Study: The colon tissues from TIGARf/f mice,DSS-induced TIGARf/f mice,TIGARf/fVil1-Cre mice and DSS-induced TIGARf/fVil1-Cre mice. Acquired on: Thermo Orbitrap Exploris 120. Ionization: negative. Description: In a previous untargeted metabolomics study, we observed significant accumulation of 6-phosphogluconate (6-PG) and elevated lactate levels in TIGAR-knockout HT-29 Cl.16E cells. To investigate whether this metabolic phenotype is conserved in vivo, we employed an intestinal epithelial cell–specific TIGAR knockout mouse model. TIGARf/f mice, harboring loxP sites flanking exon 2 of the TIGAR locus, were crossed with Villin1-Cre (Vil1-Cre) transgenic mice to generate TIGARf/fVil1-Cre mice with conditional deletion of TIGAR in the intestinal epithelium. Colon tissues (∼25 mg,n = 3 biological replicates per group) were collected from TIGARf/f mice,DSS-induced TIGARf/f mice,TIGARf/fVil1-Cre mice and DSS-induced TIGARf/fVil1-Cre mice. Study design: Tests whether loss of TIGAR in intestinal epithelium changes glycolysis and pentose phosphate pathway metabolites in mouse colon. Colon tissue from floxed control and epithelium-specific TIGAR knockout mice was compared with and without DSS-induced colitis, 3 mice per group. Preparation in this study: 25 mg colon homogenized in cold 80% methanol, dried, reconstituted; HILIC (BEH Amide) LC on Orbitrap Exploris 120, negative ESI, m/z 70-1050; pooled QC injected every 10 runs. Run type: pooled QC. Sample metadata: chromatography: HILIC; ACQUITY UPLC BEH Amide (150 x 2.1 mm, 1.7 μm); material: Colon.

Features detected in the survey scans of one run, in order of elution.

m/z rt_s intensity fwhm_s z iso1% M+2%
534.883 337 5.1e5 3 - - -
944.804 337 4.6e5 3 1 29 -
882.764 337 4.1e5 3 1 29 70
328.900 337 3.1e5 3 - - -
608.911 337 3.0e5 4 - - -
786.786 337 2.8e5 4 - - -
732.876 337 1.5e5 4 - - -
686.811 337 6.2e5 4 1 14 56
337.974 337 5.1e5 5 - - -
924.833 337 4.4e5 3 - - -
203.087 337 4.0e5 3 - - -
506.888 337 3.9e5 4 - - -
408.911 337 3.7e5 4 - - -
588.834 337 3.6e5 4 1 18 41
426.877 337 2.6e5 4 - - -
649.849 337 2.0e5 3 - - -
622.831 337 1.5e5 3 - - -
818.785 337 1.5e5 3 - - -
536.922 337 1.5e5 3 - - -
826.856 337 8.6e5 4 1 20 -
338.968 337 7.4e5 5 - - -
510.934 337 5.2e5 5 - - -
93.021 337 2.9e5 7 - - -
239.997 337 2.5e5 5 - - -
551.873 337 2.3e5 4 - - -
330.898 337 1.8e5 3 - - -
820.783 337 1.7e5 2 - - -
187.001 337 1.6e5 2 - - -
606.863 337 1.5e5 4 - - -
163.061 337 1.5e5 2 - - -
120.032 338 4.4e5 11 - - -
240.992 338 2.1e5 6 - - -
494.959 338 1.8e5 7 - - -
768.815 338 1.6e5 3 - - -
322.955 338 1.4e5 6 - - -
159.965 339 6.9e5 7 - - -
810.882 339 1.7e5 3 - - -
866.791 339 1.6e5 3 - - -
516.951 339 6.0e5 2 1 14 21
614.928 339 5.7e5 2 1 22 31
712.905 339 3.4e5 2 - - -
670.837 339 1.8e5 4 - - -
418.974 339 1.1e6 3 1 11 16
598.954 339 2.0e5 2 - - -
223.020 339 8.6e5 7 1 7 -
71.014 339 4.1e5 1 - - -
403.000 339 3.3e5 7 1 12 -
467.349 339 2.4e5 3 1 28 -
500.977 339 2.0e5 7 - - -
495.380 340 3.5e5 3 1 31 -
127.001 340 2.4e5 8 - - -
249.150 340 1.8e5 7 1 20 -
202.072 340 1.8e5 4 - - -
191.984 340 1.7e5 4 - - -
439.317 340 1.6e5 3 1 30 -
244.083 340 4.7e5 4 1 10 -
328.045 340 2.2e5 2 - - -
294.987 341 1.9e5 4 - - -
88.004 341 2.7e5 3 - - -
184.062 341 2.7e5 5 - - -
287.994 341 2.4e5 4 1 15 -
262.093 341 1.7e5 6 - - -
119.017 341 1.1e6 5 - - -
85.030 341 4.3e5 5 - - -
99.009 341 2.6e5 5 - - -
73.030 341 2.2e5 6 - - -
260.078 341 1.1e6 5 1 12 -
119.035 341 9.3e5 4 1 5 -
140.035 341 6.0e5 5 - - -
75.009 341 5.1e5 6 - - -
161.046 341 4.1e5 5 1 8 -
129.019 341 3.9e5 3 1 7 -
170.046 341 3.1e5 5 1 12 -
263.059 341 2.6e5 3 - - -
149.046 341 1.9e5 5 - - -
131.035 341 1.9e5 5 - - -
128.035 341 1.5e5 7 - - -
113.024 342 1.3e6 1 1 6 -
198.075 342 3.8e5 3 1 8 -
143.035 342 3.1e5 5 - - -
498.355 342 2.5e5 6 1 29 -
154.051 342 1.8e5 5 - - -
203.094 342 1.6e5 7 - - -
281.070 342 1.5e5 2 - - -
296.135 342 2.8e5 3 1 11 -
470.323 342 1.6e5 6 - - -
201.049 342 1.5e5 4 - - -
113.024 342 1.2e6 3 - - -
111.020 342 2.3e5 6 - - -
152.996 342 1.6e5 5 - - -
116.973 343 1.6e5 6 - - -
113.024 343 9.2e5 3 - - -
299.006 343 3.5e5 7 1 10 -
204.078 343 1.9e5 7 - - -
143.991 344 5.0e5 7 - - -
162.940 344 1.8e5 4 - - -
162.982 344 1.6e5 9 - - -
82.030 344 1.5e5 5 - - -
139.026 344 8.7e5 2 1 5 -
305.023 344 7.5e5 6 1 9 -
387.026 344 2.7e5 4 1 12 -
166.029 344 3.7e5 2 - - -
172.958 344 1.7e5 6 - - -
179.997 344 1.7e5 3 - - -
146.966 345 1.2e6 3 - - -
96.020 345 2.9e5 3 - - -
215.033 345 1.1e6 4 1 6 32
341.083 345 5.3e5 4 1 11 -
79.957 345 2.8e5 1 - - -
242.052 345 2.8e5 4 - - -
83.025 345 2.3e5 7 - - -
325.089 345 2.0e5 4 - - -
314.065 345 1.8e5 4 - - -
269.088 345 1.7e5 5 - - -
144.030 345 6.0e5 3 - - -
367.105 345 4.9e5 2 1 14 -
224.959 345 2.9e5 1 - - -
188.014 345 2.5e5 2 - - -
126.020 346 6.8e5 2 - - -
119.976 346 5.7e5 1 - - -
304.071 346 3.1e5 2 - - -
82.030 346 2.8e5 5 - - -
221.984 346 1.8e5 5 - - -
210.981 346 1.7e5 1 - - -
491.155 346 1.7e5 4 - - -
110.985 346 1.6e5 1 - - -
403.102 346 1.2e6 4 - - -
364.091 346 4.2e5 4 - - -
433.974 346 3.7e5 1 - - -
574.963 346 1.5e5 1 - - -
93.021 346 2.7e5 7 - - -
684.004 346 2.0e5 1 - - -
668.030 346 1.8e5 3 - - -
261.979 346 1.5e5 2 - - -
787.036 346 4.1e5 3 - - -
165.019 346 2.9e5 3 - - -
278.981 346 2.8e5 2 - - -
1021.091 346 2.8e5 2 1 39 55
912.051 346 2.3e5 2 1 33 53
934.033 346 1.8e5 3 - - -
521.033 347 1.2e6 3 1 15 24
537.007 347 7.5e5 3 1 14 29
771.063 347 7.3e5 2 1 23 34
999.109 347 7.0e5 1 1 45 37
646.048 347 5.6e5 2 1 19 24
896.077 347 4.3e5 2 1 34 45
122.976 347 4.3e5 2 - - -
134.895 347 3.5e5 2 - - -
81.953 347 2.8e5 3 - - -
411.993 347 2.5e5 3 - - -
121.030 347 2.5e5 3 - - -
1037.065 347 1.7e5 2 - - -
94.981 347 1.6e5 5 - - -
789.033 347 1.5e5 2 - - -
125.004 347 8.0e5 2 - - -
396.018 347 6.2e5 3 1 12 14
137.987 347 3.5e5 2 - - -
203.087 347 3.1e5 3 - - -
936.601 347 2.9e5 1 - - -
106.981 347 2.7e5 2 - - -
662.022 347 2.6e5 3 - - -
80.965 347 2.4e5 2 - - -
346.989 347 1.5e5 3 - - -
211.001 348 4.9e5 2 - - -
116.035 348 4.5e5 2 - - -
281.997 348 3.4e5 4 - - -
74.025 348 2.3e5 2 - - -
350.109 348 2.0e5 3 - - -
460.142 348 1.7e5 4 - - -
558.989 348 5.1e5 3 - - -
543.015 348 3.8e5 3 - - -
387.107 348 3.1e5 4 - - -
809.018 348 3.0e5 3 - - -
793.044 348 2.6e5 3 - - -
116.929 348 2.3e5 12 - - -
918.059 348 1.4e5 3 - - -
114.056 348 1.2e6 2 1 6 -
418.000 348 5.3e5 3 - - -
580.971 348 3.5e5 1 - - -
564.997 348 3.4e5 1 - - -
217.083 348 2.2e5 2 - - -
396.218 348 2.1e5 24 - - -
404.106 348 1.7e5 4 - - -
727.967 348 1.6e5 1 - - -
831.000 348 1.6e5 3 - - -
500.004 348 1.6e5 1 - - -
89.024 348 1.2e6 9 1 4 -
206.010 348 1.1e6 5 - - -
515.977 348 1.5e5 1 - - -
435.009 348 1.5e5 1 - - -
158.939 349 2.8e5 14 - - -
224.959 349 2.8e5 2 - - -
398.123 349 1.7e5 4 - - -
288.014 349 1.5e5 2 - - -
409.311 349 1.3e6 14 1 33 6
341.083 349 6.0e5 4 1 12 -
96.020 349 4.6e5 2 - - -
83.025 349 2.2e5 15 - - -
314.065 349 1.9e5 3 - - -
169.878 349 1.9e5 15 - - -
